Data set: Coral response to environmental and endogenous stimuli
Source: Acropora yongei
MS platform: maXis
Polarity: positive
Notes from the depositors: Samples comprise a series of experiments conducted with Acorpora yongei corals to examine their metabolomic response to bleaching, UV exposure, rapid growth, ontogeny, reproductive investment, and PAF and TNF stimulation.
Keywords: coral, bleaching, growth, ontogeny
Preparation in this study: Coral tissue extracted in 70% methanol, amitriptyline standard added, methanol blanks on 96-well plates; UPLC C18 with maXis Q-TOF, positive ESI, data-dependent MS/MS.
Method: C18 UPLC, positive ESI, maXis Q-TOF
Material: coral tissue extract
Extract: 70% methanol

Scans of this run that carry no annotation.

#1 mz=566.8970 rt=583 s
idx,m/z,intensité
1,226.9524,999
2,158.9660,283
3,228.9518,122
4,90.9769,83
5,209.0698,77
6,232.1389,68
7,306.9019,68
8,227.9546,66
9,208.9432,63
10,300.8136,57
11,150.9799,56
12,159.9720,56
13,471.1331,55
14,132.9967,54
15,368.8922,54
16,278.2212,53
17,362.9306,53
18,417.3366,53
19,294.9435,52
20,364.8553,52
21,416.8773,52
22,498.8427,52

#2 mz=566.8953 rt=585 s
idx,m/z,intensité
1,226.9519,999
2,158.9643,287
3,294.9409,137
4,503.1321,70
5,374.8790,65
6,299.0591,64
7,311.1374,60
8,390.8558,59
9,181.0855,58
10,296.9017,55
11,300.9308,51
12,305.2097,51
13,397.2399,50
14,282.2890,49
15,263.1573,45
16,390.2344,43
17,564.3309,43
18,362.9380,42
19,477.8697,42
20,294.8554,41
21,294.8887,41
22,440.1682,41

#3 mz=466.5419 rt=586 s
idx,m/z,intensité
1,466.5375,999
2,158.9652,134
3,179.0692,110
4,242.2994,106
5,150.1300,105
6,267.1888,101
7,111.0837,98
8,432.8419,98
9,340.8765,92
10,194.9403,90
11,362.8583,88
12,226.9486,85
13,391.8519,85
14,463.4237,85
15,242.2746,77
16,242.9194,77
17,360.8708,74
18,129.9832,72
19,316.9151,72
20,265.9703,69
21,463.9808,52
22,434.2674,44

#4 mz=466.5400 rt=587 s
idx,m/z,intensité
1,466.5359,999
2,439.8475,106
3,129.9891,101
4,399.2422,93
5,242.2941,90
6,158.9617,86
7,273.1131,74
8,423.1508,66
9,385.2776,59
10,446.3534,56
11,447.2747,56
12,197.9756,55
13,387.8014,53
14,429.3634,52
15,280.1003,51
16,270.3181,48
17,237.1479,47
18,265.9546,47
19,464.3160,47
20,301.2145,38
21,136.9761,34

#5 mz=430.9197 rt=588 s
idx,m/z,intensité
1,158.9644,999
2,226.9547,182
3,312.3086,176
4,311.2984,125
5,228.9629,113
6,215.0864,89
7,261.1435,89
8,158.0246,82
9,187.1315,79
10,283.2697,75
11,300.8964,63
12,157.0005,55
13,429.3095,55
14,193.0776,54
15,222.9054,49
16,160.9779,46
17,160.9578,41
18,237.1077,25

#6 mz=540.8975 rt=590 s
idx,m/z,intensité
1,200.9530,999
2,150.0663,262
3,201.1037,199
4,226.9507,186
5,129.9840,184
6,132.9872,157
7,159.9741,157
8,147.0101,155
9,135.0001,152
10,268.9641,152
11,162.9403,147
12,337.1236,147
13,532.7631,147
14,265.9633,144
15,291.1509,144
16,181.1145,139
17,335.0476,139
18,539.3244,139
19,158.9615,136
20,355.2852,136
21,174.9489,134
22,242.9468,131

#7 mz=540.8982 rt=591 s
idx,m/z,intensité
1,200.9535,999
2,538.5866,192
3,158.9684,166
4,174.9599,162
5,337.8520,150
6,90.9788,144
7,266.9841,144
8,226.9521,139
9,255.2499,137
10,336.9381,135
11,135.0013,130
12,412.8481,128
13,166.0574,125
14,326.8986,125
15,472.1445,125
16,144.0026,123
17,201.9546,123
18,50.9930,119
19,129.9868,119
20,495.0230,116
21,434.8609,112
22,320.8601,110

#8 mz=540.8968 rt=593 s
idx,m/z,intensité
1,200.9537,999
2,488.7946,159
3,226.9556,150
4,129.9866,147
5,270.9888,137
6,201.9635,132
7,420.3177,127
8,134.9986,115
9,210.9096,115
10,227.9611,115
11,158.9666,112
12,265.9739,112
13,416.8811,110
14,251.9347,107
15,290.8833,107
16,538.5908,107
17,467.3993,105
18,242.9442,102
19,367.8415,102
20,512.7800,102
21,228.9598,100
22,336.9233,97

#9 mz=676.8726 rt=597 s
idx,m/z,intensité
1,200.9523,999
2,336.9276,566
3,270.9816,296
4,243.9417,248
5,158.9613,223
6,226.9563,206
7,265.1526,201
8,201.9627,176
9,200.9091,165
10,311.1730,165
11,404.9107,165
12,592.8152,165
13,197.9777,159
14,337.9354,159
15,265.9560,156
16,402.9316,154
17,434.8807,145
18,362.9146,142
19,643.4620,140
20,268.9460,137
21,199.9399,128
22,289.8926,128

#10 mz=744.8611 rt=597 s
idx,m/z,intensité
1,472.9008,999
2,226.9518,887
3,336.9287,529
4,404.9118,345
5,430.9169,296
6,401.9356,277
7,540.8879,271
8,200.9530,258
9,498.8960,249
10,384.3082,212
11,414.2637,202
12,309.1821,199
13,742.6290,187
14,533.2917,177
15,270.9816,171
16,294.9392,171
17,265.9641,168
18,407.9639,168
19,473.9138,165
20,474.9423,165
21,541.9099,162
22,268.9381,156

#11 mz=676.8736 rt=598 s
idx,m/z,intensité
1,404.9123,999
2,336.9284,899
3,472.9037,462
4,226.9499,380
5,200.9492,324
6,474.9227,235
7,265.9521,222
8,582.8685,191
9,449.2786,173
10,270.9747,151
11,539.1256,142
12,321.2158,133
13,362.9223,124
14,503.8411,124
15,540.8796,118
16,538.4558,115
17,397.9969,111
18,602.9756,111
19,158.9693,109
20,406.9570,109
21,634.8580,109
22,650.8955,109

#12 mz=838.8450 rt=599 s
idx,m/z,intensité
1,430.9123,999
2,226.9502,948
3,362.9253,698
4,498.8990,479
5,158.9631,214
6,773.5238,185
7,332.1541,168
8,349.1996,163
9,656.8071,148
10,200.9495,143
11,381.3640,136
12,459.3956,136
13,587.8488,136
14,174.0865,134
15,294.9405,129
16,360.9380,126
17,135.0007,124
18,409.1431,124
19,431.9329,124
20,108.9542,122
21,437.1992,117
22,295.2025,112

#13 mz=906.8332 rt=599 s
idx,m/z,intensité
1,226.9527,999
2,362.9254,605
3,430.9142,431
4,158.9629,406
5,294.9371,318
6,498.8967,244
7,431.9163,241
8,566.8932,220
9,709.8612,220
10,403.2749,195
11,711.2936,195
12,689.7977,189
13,771.2415,180
14,670.7895,177
15,564.8165,174
16,549.3348,165
17,446.8856,159
18,632.9238,156
19,227.9516,150
20,561.2324,150
21,716.5526,150
22,333.9482,147

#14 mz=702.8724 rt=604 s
idx,m/z,intensité
1,226.9517,999
2,362.9271,279
3,430.9173,182
4,158.9642,131
5,239.0876,84
6,135.0009,71
7,311.0005,64
8,364.2993,64
9,371.1572,59
10,659.3440,58
11,680.7480,58
12,697.7755,57
13,157.8165,56
14,227.9544,56
15,265.9565,56
16,294.9395,56
17,466.5419,51
18,611.8775,49
19,498.9052,48
20,654.8343,48
21,362.8535,46
22,326.9010,45

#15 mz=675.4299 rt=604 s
idx,m/z,intensité
1,200.9529,999
2,675.4240,585
3,268.9415,409
4,336.9283,251
5,270.9764,157
6,471.3561,151
7,226.9531,148
8,158.9629,134
9,404.9155,130
10,642.4295,120
11,310.9163,115
12,129.9816,104
13,403.3026,104
14,107.9655,103
15,135.0005,103
16,470.8377,101
17,344.9329,99
18,673.4839,96
19,218.9203,92
20,201.9596,90
21,498.9076,87
22,435.3159,85

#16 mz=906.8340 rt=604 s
idx,m/z,intensité
1,430.9135,999
2,498.9033,642
3,226.9514,568
4,362.9233,431
5,566.8971,228
6,431.9157,225
7,287.1371,183
8,706.8205,177
9,750.8017,177
10,634.8705,174
11,514.8824,168
12,702.8857,168
13,298.9274,163
14,457.2097,163
15,627.2983,157
16,685.3042,157
17,702.8314,157
18,176.9762,154
19,740.2653,154
20,296.9933,146
21,527.9777,143
22,363.9306,140

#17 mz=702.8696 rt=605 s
idx,m/z,intensité
1,226.9521,999
2,158.9641,237
3,362.9285,230
4,294.9377,152
5,430.9121,108
6,446.9154,84
7,295.9505,58
8,512.9055,53
9,310.9238,51
10,566.8763,50
11,563.7817,48
12,132.9826,47
13,506.3102,47
14,657.8230,46
15,228.9685,44
16,590.7673,44
17,265.9569,44
18,430.9634,44
19,547.3779,44
20,700.4888,44
21,495.8547,43
22,654.8454,43

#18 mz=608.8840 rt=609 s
idx,m/z,intensité
1,200.9525,999
2,226.9497,243
3,336.9301,179
4,158.9666,148
5,498.1752,114
6,265.9617,102
7,90.9778,98
8,135.0033,97
9,197.9777,94
10,305.2370,90
11,606.3870,84
12,211.0915,83
13,362.9193,83
14,565.3895,81
15,201.9568,78
16,294.8643,77
17,294.9430,77
18,493.1242,77
19,353.2701,75
20,556.8427,75
21,559.8099,75
22,308.1263,74

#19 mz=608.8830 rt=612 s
idx,m/z,intensité
1,200.9535,999
2,226.9483,403
3,270.9793,303
4,158.9659,196
5,336.9274,153
6,471.3359,117
7,268.9745,114
8,99.0409,112
9,237.1107,106
10,268.9419,104
11,250.9912,96
12,201.9494,92
13,320.8563,90
14,273.1554,89
15,570.8027,87
16,191.0695,85
17,135.0006,82
18,337.9386,81
19,385.1832,81
20,92.9886,79
21,453.1731,77
22,345.2667,76

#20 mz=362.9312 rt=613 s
idx,m/z,intensité
1,158.9637,999
2,277.1799,169
3,159.9720,155
4,230.0514,121
5,179.1465,119
6,90.9769,107
7,226.9467,102
8,259.1278,102
9,213.0075,95
10,305.2098,95
11,217.1139,83
12,226.8868,78
13,229.7708,67
14,228.0034,59
15,230.1782,48
16,346.1884,45

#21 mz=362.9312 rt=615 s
idx,m/z,intensité
1,158.9635,999
2,226.9581,428
3,90.9749,214
4,177.1302,202
5,329.1619,198
6,360.3188,198
7,283.8861,187
8,158.8662,175
9,332.2635,175
10,319.1722,152
11,240.0544,148
12,159.0644,144
13,276.1600,128
14,261.3041,82

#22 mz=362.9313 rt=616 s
idx,m/z,intensité
1,158.9662,999
2,226.9504,912
3,135.0862,446
4,257.1478,406
5,90.9739,400
6,232.0604,373
7,104.9717,353
8,188.9787,333
9,230.0652,326
10,179.1407,306
11,218.0409,306
12,323.2020,306
13,151.1580,280
14,185.8889,266
15,361.1952,260
16,241.0551,200
17,232.9395,140
18,359.2575,133

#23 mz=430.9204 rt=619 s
idx,m/z,intensité
1,158.9644,999
2,226.9525,303
3,90.9782,182
4,159.9709,180
5,137.0620,124
6,139.0731,117
7,429.2784,106
8,227.9612,102
9,295.0869,98
10,160.0020,97
11,300.0200,95
12,240.9196,93
13,429.2140,84
14,176.9766,77
15,272.9218,66
16,311.2962,62
17,429.3129,58
18,386.3675,53
19,329.2161,51
20,256.0420,49
21,229.0862,36

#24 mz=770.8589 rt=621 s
idx,m/z,intensité
1,226.9515,999
2,362.9255,795
3,430.9147,227
4,294.9384,131
5,158.9639,118
6,227.9538,116
7,132.9942,74
8,242.9216,73
9,702.8801,70
10,326.8944,69
11,312.2236,67
12,431.9132,67
13,432.8951,67
14,498.9001,65
15,200.9543,64
16,476.3649,63
17,460.2795,62
18,296.9870,60
19,395.2190,59
20,436.8711,59
21,228.9505,58
22,243.9406,58

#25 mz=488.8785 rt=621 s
idx,m/z,intensité
1,226.9538,999
2,158.9621,519
3,200.9521,239
4,391.3000,239
5,107.9678,226
6,216.9214,187
7,227.9608,187
8,268.9709,187
9,380.8671,187
10,321.2838,184
11,355.1392,184
12,214.9664,174
13,285.9787,174
14,353.2670,174
15,247.1277,171
16,147.0054,168
17,215.9830,168
18,384.8391,164
19,223.1309,158
20,276.9304,158
21,218.1263,155
22,146.9548,142

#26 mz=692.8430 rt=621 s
idx,m/z,intensité
1,226.9514,999
2,200.9519,483
3,216.9242,359
4,352.9053,249
5,158.9625,224
6,336.9302,186
7,417.2464,178
8,129.9955,168
9,441.3040,158
10,419.1755,147
11,295.1481,145
12,363.9201,142
13,353.9213,140
14,148.9616,137
15,220.9927,135
16,307.0234,135
17,380.9487,135
18,298.9142,132
19,381.3023,132
20,472.8920,132
21,581.8142,130
22,176.9924,125

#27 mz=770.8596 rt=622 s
idx,m/z,intensité
1,226.9513,999
2,362.9285,554
3,430.9125,313
4,294.9354,207
5,431.9230,159
6,251.1672,125
7,227.9536,112
8,158.9645,90
9,428.8959,89
10,243.9447,83
11,441.3079,83
12,151.1067,82
13,653.9389,79
14,255.1221,76
15,129.9613,75
16,231.1357,75
17,184.0673,69
18,295.9541,69
19,336.9263,69
20,364.9362,67
21,624.8589,67
22,705.6418,67

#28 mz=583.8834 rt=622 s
idx,m/z,intensité
1,226.9482,999
2,158.9661,470
3,174.9357,240
4,230.9270,212
5,243.9373,210
6,482.3034,202
7,245.9463,167
8,330.2418,167
9,515.2742,162
10,90.9766,152
11,200.9542,149
12,525.2927,149
13,348.8995,142
14,174.0156,137
15,227.9637,137
16,293.9456,137
17,202.9849,129
18,310.9412,129
19,358.2511,129
20,211.1260,126
21,176.0615,121
22,305.1812,121

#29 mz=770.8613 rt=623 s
idx,m/z,intensité
1,226.9504,999
2,430.9144,664
3,362.9246,614
4,158.9620,161
5,294.9409,143
6,200.9581,131
7,498.8955,104
8,301.1517,97
9,609.3857,85
10,375.9431,84
11,574.8320,80
12,640.8151,73
13,442.2832,71
14,90.9768,67
15,163.0727,67
16,431.9230,66
17,162.0147,64
18,495.3324,64
19,544.8810,64
20,708.8360,64
21,248.1677,63
22,413.2440,63

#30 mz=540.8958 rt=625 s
idx,m/z,intensité
1,200.9519,999
2,135.0023,260
3,158.9666,209
4,226.9572,193
5,298.9179,193
6,265.9669,126
7,90.9787,121
8,335.1757,119
9,254.2904,111
10,498.5001,111
11,243.9471,107
12,249.1500,107
13,201.9601,105
14,308.9516,101
15,336.9307,101
16,360.3227,96
17,132.9897,94
18,349.1269,94
19,540.8932,92
20,235.1228,82
21,297.1142,82
22,337.0949,82

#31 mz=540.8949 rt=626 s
idx,m/z,intensité
1,200.9533,999
2,132.9921,278
3,135.0019,197
4,167.0281,132
5,212.0964,126
6,243.9472,126
7,160.9703,124
8,129.9837,110
9,93.0654,104
10,202.9570,104
11,209.9772,104
12,198.9593,102
13,226.9422,100
14,178.9147,97
15,158.9607,95
16,310.9314,95
17,179.1411,93
18,268.9419,93
19,229.2159,91
20,375.2221,91
21,537.8661,91
22,264.8907,89

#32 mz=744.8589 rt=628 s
idx,m/z,intensité
1,472.9031,999
2,336.9322,762
3,226.9489,399
4,404.9202,380
5,540.8901,356
6,401.9411,218
7,262.1541,186
8,233.1161,165
9,541.9063,159
10,158.9615,157
11,472.1483,157
12,402.2692,151
13,469.9142,151
14,402.9601,146
15,394.8949,144
16,243.9377,130
17,355.1320,130
18,566.7869,130
19,430.9079,128
20,607.2064,122
21,202.9625,120
22,238.0554,120

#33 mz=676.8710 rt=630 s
idx,m/z,intensité
1,200.9515,999
2,226.9504,578
3,336.9274,432
4,158.9614,269
5,270.9752,192
6,404.9096,174
7,132.9852,157
8,216.9291,143
9,123.0456,130
10,363.1808,130
11,523.4802,130
12,249.1125,128
13,135.0048,126
14,607.4914,126
15,268.1006,121
16,544.8770,121
17,322.1125,117
18,243.9504,115
19,375.9319,112
20,268.9607,110
21,405.9133,108
22,586.3990,108

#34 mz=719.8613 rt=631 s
idx,m/z,intensité
1,226.9516,999
2,362.9278,345
3,158.9612,243
4,243.9368,237
5,244.9804,234
6,380.9455,231
7,379.9324,204
8,310.9217,192
9,311.0086,174
10,375.2222,174
11,398.8640,174
12,404.9003,174
13,159.0370,165
14,175.9484,162
15,231.1030,162
16,240.9693,162
17,378.9399,162
18,397.2837,162
19,401.8905,159
20,362.9547,156
21,378.8857,156
22,540.9076,156

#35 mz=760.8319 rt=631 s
idx,m/z,intensité
1,226.9559,999
2,336.9216,359
3,430.9219,298
4,158.9667,263
5,352.8947,255
6,352.9417,229
7,420.8851,220
8,472.8991,217
9,200.9562,203
10,407.9737,177
11,540.8798,177
12,490.8959,174
13,391.1432,171
14,466.2472,171
15,308.9169,162
16,395.8886,159
17,135.0033,151
18,493.1291,148
19,362.9240,145
20,579.1685,145
21,337.9288,142
22,587.8650,139

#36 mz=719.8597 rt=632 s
idx,m/z,intensité
1,226.9539,999
2,243.9412,418
3,158.9643,369
4,378.9180,357
5,200.9500,321
6,362.9268,276
7,310.9265,236
8,247.0962,218
9,379.9003,191
10,446.9008,185
11,423.2310,173
12,609.8416,173
13,216.9227,166
14,270.9746,166
15,672.8478,166
16,716.6966,160
17,174.9462,154
18,265.9567,154
19,534.8401,154
20,621.4011,154
21,311.9345,151
22,426.9567,151

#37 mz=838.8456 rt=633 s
idx,m/z,intensité
1,362.9285,999
2,430.9154,991
3,226.9533,778
4,294.9384,364
5,498.9108,229
6,566.8967,185
7,227.9571,177
8,106.9549,143
9,432.9167,130
10,420.8808,128
11,135.0008,126
12,679.7842,126
13,650.8798,116
14,364.9386,112
15,702.8524,111
16,386.3322,109
17,200.9492,107
18,577.9663,107
19,431.9278,105
20,707.2350,105
21,401.9459,101
22,568.0052,101

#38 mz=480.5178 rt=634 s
idx,m/z,intensité
1,480.5163,999
2,235.1685,177
3,230.9310,162
4,127.1522,160
5,322.8698,107
6,373.1622,107
7,198.1207,102
8,123.0941,99
9,326.3443,99
10,391.2451,99
11,175.9588,97
12,277.1431,97
13,350.9607,95
14,129.9842,92
15,236.1034,92
16,256.2872,92
17,363.2601,90
18,299.3171,87
19,226.9585,82
20,309.1789,82
21,463.2520,82
22,376.8388,80

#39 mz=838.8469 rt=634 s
idx,m/z,intensité
1,430.9159,999
2,226.9543,719
3,362.9263,636
4,498.9112,356
5,158.9633,176
6,431.9251,137
7,294.9358,132
8,174.9390,115
9,251.1177,103
10,157.0980,98
11,382.1316,98
12,567.9033,94
13,261.7488,87
14,265.9708,87
15,466.8711,87
16,422.8806,86
17,336.9312,82
18,634.4092,82
19,650.8964,82
20,437.1751,81
21,544.9751,81
22,634.8762,81

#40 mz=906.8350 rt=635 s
idx,m/z,intensité
1,430.9162,999
2,226.9518,496
3,498.9049,344
4,566.8879,284
5,362.9261,234
6,634.8751,192
7,294.9454,190
8,499.8973,129
9,378.9133,127
10,702.8484,110
11,123.0414,105
12,621.2001,104
13,158.9657,100
14,294.3085,97
15,593.4327,92
16,566.9730,87
17,432.9313,85
18,637.8124,85
19,567.9084,84
20,364.9470,82
21,469.9163,82
22,623.5187,82

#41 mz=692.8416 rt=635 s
idx,m/z,intensité
1,226.9544,999
2,366.9102,305
3,216.9256,270
4,158.9659,204
5,401.0775,151
6,355.9545,144
7,437.2010,142
8,200.9519,140
9,472.9064,140
10,570.8768,140
11,366.9724,137
12,270.9856,135
13,187.0337,125
14,218.9243,125
15,325.0664,125
16,488.9142,125
17,689.4628,121
18,288.9219,116
19,381.2956,114
20,502.8785,114
21,362.9328,111
22,135.0047,109

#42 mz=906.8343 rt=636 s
idx,m/z,intensité
1,430.9193,999
2,226.9537,657
3,498.9008,541
4,362.9254,522
5,634.8788,417
6,566.8970,366
7,294.9452,302
8,702.8647,267
9,200.9604,199
10,158.9626,167
11,904.5999,156
12,557.9717,148
13,420.8978,145
14,587.8654,143
15,567.9018,140
16,634.9403,140
17,768.7094,140
18,500.9080,137
19,401.9346,132
20,224.7695,129
21,265.9641,129
22,294.6806,127

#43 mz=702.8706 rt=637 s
idx,m/z,intensité
1,226.9532,999
2,362.9281,303
3,294.9397,168
4,158.9615,85
5,363.9323,84
6,227.9572,80
7,430.9119,73
8,193.1191,55
9,296.9293,53
10,346.1513,53
11,700.6409,53
12,295.9356,52
13,143.0441,51
14,139.9548,50
15,405.2729,50
16,159.9695,49
17,424.0720,47
18,291.9164,47
19,670.4720,47
20,434.9896,46
21,471.3535,45
22,566.8973,45

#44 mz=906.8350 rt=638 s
idx,m/z,intensité
1,430.9152,999
2,226.9512,636
3,362.9290,483
4,566.9012,457
5,294.9381,431
6,498.8986,327
7,634.8786,257
8,431.9240,197
9,434.8942,166
10,523.8674,158
11,433.9982,150
12,770.8550,138
13,726.7930,130
14,227.9523,127
15,693.7885,127
16,519.8712,125
17,873.0831,125
18,201.9603,119
19,363.9294,119
20,207.1033,117
21,502.8602,117
22,638.8476,117

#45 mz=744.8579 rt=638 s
idx,m/z,intensité
1,336.9305,999
2,226.9541,567
3,404.9205,519
4,200.9553,420
5,401.9446,322
6,265.9637,260
7,158.9682,239
8,406.9213,233
9,476.3529,209
10,472.9003,197
11,235.0773,194
12,430.9301,194
13,333.9638,188
14,339.1593,188
15,394.8914,173
16,537.4695,167
17,349.9905,161
18,538.3604,161
19,580.2784,161
20,674.7715,158
21,270.9840,152
22,298.9182,146

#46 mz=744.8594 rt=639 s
idx,m/z,intensité
1,472.9039,999
2,226.9516,899
3,540.8935,877
4,200.9527,440
5,336.9306,365
6,404.9197,262
7,430.9255,262
8,294.9419,244
9,362.9256,206
10,406.9434,203
11,242.9321,200
12,418.2726,181
13,465.2255,178
14,608.8901,169
15,270.9768,165
16,327.2336,165
17,741.5579,153
18,698.7937,150
19,402.8330,147
20,504.9738,147
21,542.7936,147
22,129.9868,140

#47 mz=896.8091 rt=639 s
idx,m/z,intensité
1,226.9525,999
2,216.9219,271
3,420.8919,268
4,362.9221,222
5,488.8715,219
6,227.9645,200
7,469.2089,200
8,430.9218,194
9,413.2732,164
10,524.8705,164
11,489.8922,161
12,270.9794,159
13,294.9473,159
14,466.2090,156
15,673.7488,156
16,352.9036,153
17,467.1334,150
18,760.5706,150
19,516.8765,148
20,327.0464,142
21,498.8922,142
22,422.8752,134

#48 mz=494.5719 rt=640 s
idx,m/z,intensité
1,158.9625,999
2,282.9211,764
3,281.9678,683
4,177.0930,673
5,205.1600,632
6,419.3020,622
7,313.2056,591
8,296.0310,581
9,135.0004,560
10,307.2153,530
11,406.8042,520
12,240.9195,509
13,357.1674,509
14,135.0586,489
15,123.0477,479
16,173.0877,479
17,226.9464,479
18,348.9817,459
19,417.2750,459
20,381.2713,367
21,492.5482,346
22,314.6973,326

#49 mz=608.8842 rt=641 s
idx,m/z,intensité
1,336.9264,999
2,200.9528,784
3,404.9215,559
4,226.9542,375
5,158.9635,360
6,265.9619,288
7,270.9803,261
8,268.9429,195
9,135.0050,128
10,605.8956,126
11,402.9467,122
12,406.9154,120
13,430.9177,116
14,329.2077,112
15,374.2228,102
16,338.9672,100
17,590.3936,100
18,606.8905,100
19,333.9514,99
20,215.0884,97
21,476.8938,95
22,312.1420,91

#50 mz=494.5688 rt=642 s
idx,m/z,intensité
1,494.5683,999
2,215.1059,148
3,135.0058,123
4,241.1042,119
5,158.9610,117
6,247.0614,115
7,270.3134,111
8,336.9293,109
9,436.2213,103
10,251.0816,96
11,281.1622,94
12,200.9505,92
13,357.1401,92
14,419.4068,92
15,359.2116,88
16,455.3048,86
17,347.2021,80
18,226.9608,78
19,491.4186,64
20,343.1239,62
21,492.5575,60
22,304.8435,59

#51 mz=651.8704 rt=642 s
idx,m/z,intensité
1,226.9514,999
2,158.9635,373
3,379.9181,332
4,227.9555,319
5,649.4180,288
6,378.9102,269
7,242.9398,228
8,514.8848,212
9,106.9484,202
10,586.3194,196
11,291.0180,190
12,311.9253,164
13,584.3886,161
14,649.4683,161
15,200.9482,158
16,358.1789,158
17,381.0915,158
18,536.8813,155
19,362.9290,149
20,631.7618,149
21,311.0073,145
22,320.8658,145

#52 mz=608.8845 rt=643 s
idx,m/z,intensité
1,200.9523,999
2,226.9519,420
3,336.9333,270
4,158.9666,236
5,270.9771,187
6,420.4393,179
7,201.9530,174
8,202.9565,157
9,212.0988,157
10,606.4112,147
11,247.9353,145
12,135.0006,135
13,359.1821,135
14,449.1352,130
15,175.9506,115
16,550.8007,115
17,277.1824,110
18,512.3239,108
19,216.9169,106
20,366.9000,106
21,606.4455,106
22,298.9036,103

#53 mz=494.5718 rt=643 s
idx,m/z,intensité
1,494.5673,999
2,260.8953,118
3,421.8770,110
4,219.1060,95
5,184.8863,92
6,158.9664,89
7,220.9008,84
8,292.1230,81
9,382.2897,81
10,162.9404,77
11,492.2978,77
12,371.1690,72
13,307.0964,71
14,289.1813,69
15,150.1297,67
16,226.9544,67
17,358.1456,64
18,382.3208,61
19,459.3445,61
20,381.2896,58
21,450.8577,58
22,325.2662,54

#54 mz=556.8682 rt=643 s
idx,m/z,intensité
1,226.9521,999
2,158.9629,432
3,200.9508,360
4,554.3795,229
5,298.9139,213
6,106.9527,210
7,555.3406,210
8,553.8782,200
9,404.9153,197
10,366.9062,193
11,488.3185,193
12,540.3325,190
13,197.0797,183
14,227.9486,174
15,219.0972,170
16,218.9277,167
17,129.9931,160
18,294.9325,157
19,219.0656,154
20,336.9152,151
21,362.9372,144
22,427.2982,144

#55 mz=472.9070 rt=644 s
idx,m/z,intensité
1,200.9536,999
2,135.0044,235
3,226.9484,152
4,202.9935,143
5,308.1542,120
6,158.9639,118
7,362.9451,112
8,266.9641,108
9,341.1590,108
10,269.9738,106
11,458.8460,102
12,471.3319,98
13,311.1520,96
14,337.0179,96
15,268.9285,93
16,270.9836,91
17,425.1784,91
18,201.9514,89
19,363.7834,89
20,339.9214,85
21,471.1927,83
22,129.9864,77

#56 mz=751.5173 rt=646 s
idx,m/z,intensité
1,245.1153,999
2,349.1975,802
3,403.2827,551
4,553.3769,309
5,158.9640,304
6,270.9831,296
7,226.9529,293
8,350.2060,258
9,227.9580,226
10,434.8947,210
11,404.2865,170
12,412.8424,168
13,157.1051,163
14,398.0253,155
15,408.9224,155
16,711.3903,155
17,246.1222,152
18,371.2117,149
19,244.9801,146
20,329.2412,146
21,222.1147,144
22,421.3076,144

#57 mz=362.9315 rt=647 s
idx,m/z,intensité
1,158.9644,999
2,226.9520,320
3,240.0492,168
4,239.2051,160
5,90.9767,154
6,179.1382,151
7,344.2281,146
8,361.2448,146
9,230.0558,143
10,275.2016,137
11,227.1804,114
12,303.2100,114
13,279.0679,106
14,123.0852,103
15,232.0597,100
16,212.0469,94
17,359.3221,77
18,169.2058,74
19,229.8790,74
20,239.1835,71
21,228.9416,49

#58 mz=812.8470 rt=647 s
idx,m/z,intensité
1,226.9541,999
2,540.8848,455
3,158.9615,323
4,430.9215,272
5,472.8982,263
6,447.9093,257
7,474.9361,236
8,150.1616,185
9,469.9297,182
10,474.9477,180
11,150.1372,176
12,294.9397,174
13,666.3651,174
14,151.1289,165
15,336.9340,161
16,406.9378,161
17,539.9214,161
18,498.8950,159
19,734.7488,159
20,135.0077,155
21,743.7852,153
22,680.1680,150

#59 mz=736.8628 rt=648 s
idx,m/z,intensité
1,226.9514,999
2,200.9544,316
3,381.3000,306
4,614.8904,290
5,158.9644,240
6,566.8708,210
7,704.8446,200
8,227.9489,193
9,362.9263,193
10,406.9648,190
11,472.8982,190
12,327.9028,186
13,226.8925,180
14,530.8488,176
15,703.8411,176
16,328.9199,173
17,276.9376,170
18,455.1321,170
19,498.8954,170
20,364.9195,160
21,634.8739,160
22,461.1383,146

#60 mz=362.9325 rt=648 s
idx,m/z,intensité
1,158.9639,999
2,232.0629,311
3,179.1402,184
4,229.9425,171
5,230.0534,136
6,176.9793,129
7,149.1269,123
8,104.9678,120
9,344.2282,116
10,351.0147,110
11,360.3491,103
12,269.3139,94
13,90.9787,78
14,226.9528,39

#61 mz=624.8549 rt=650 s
idx,m/z,intensité
1,226.9538,999
2,216.9210,331
3,158.9631,281
4,336.9162,207
5,218.9166,200
6,200.9527,195
7,622.4153,174
8,284.9646,157
9,236.1373,153
10,530.9929,150
11,567.4321,150
12,217.0875,141
13,524.8654,141
14,356.9987,138
15,282.9784,131
16,362.9154,131
17,393.2795,129
18,243.9436,122
19,294.9504,119
20,449.3178,119
21,129.9866,114
22,357.1492,114

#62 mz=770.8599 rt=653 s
idx,m/z,intensité
1,226.9523,999
2,362.9275,648
3,430.9141,318
4,294.9392,271
5,158.9627,266
6,498.9023,195
7,242.9192,155
8,200.9544,141
9,430.7779,105
10,227.9594,102
11,434.8769,86
12,566.8822,81
13,473.2775,79
14,319.2041,77
15,437.8744,76
16,135.0054,74
17,226.9854,71
18,366.9067,70
19,184.0783,67
20,431.9146,67
21,432.9191,67
22,635.4508,67

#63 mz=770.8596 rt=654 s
idx,m/z,intensité
1,226.9524,999
2,362.9279,487
3,430.9147,374
4,294.9414,283
5,158.9640,94
6,228.9632,84
7,363.9236,79
8,498.8933,72
9,566.8937,64
10,595.0240,64
11,90.9751,63
12,200.9464,63
13,244.9339,61
14,432.9166,60
15,242.9384,59
16,135.0034,56
17,515.8862,56
18,303.9737,55
19,499.9373,54
20,184.0708,53
21,232.0967,52
22,295.9432,52
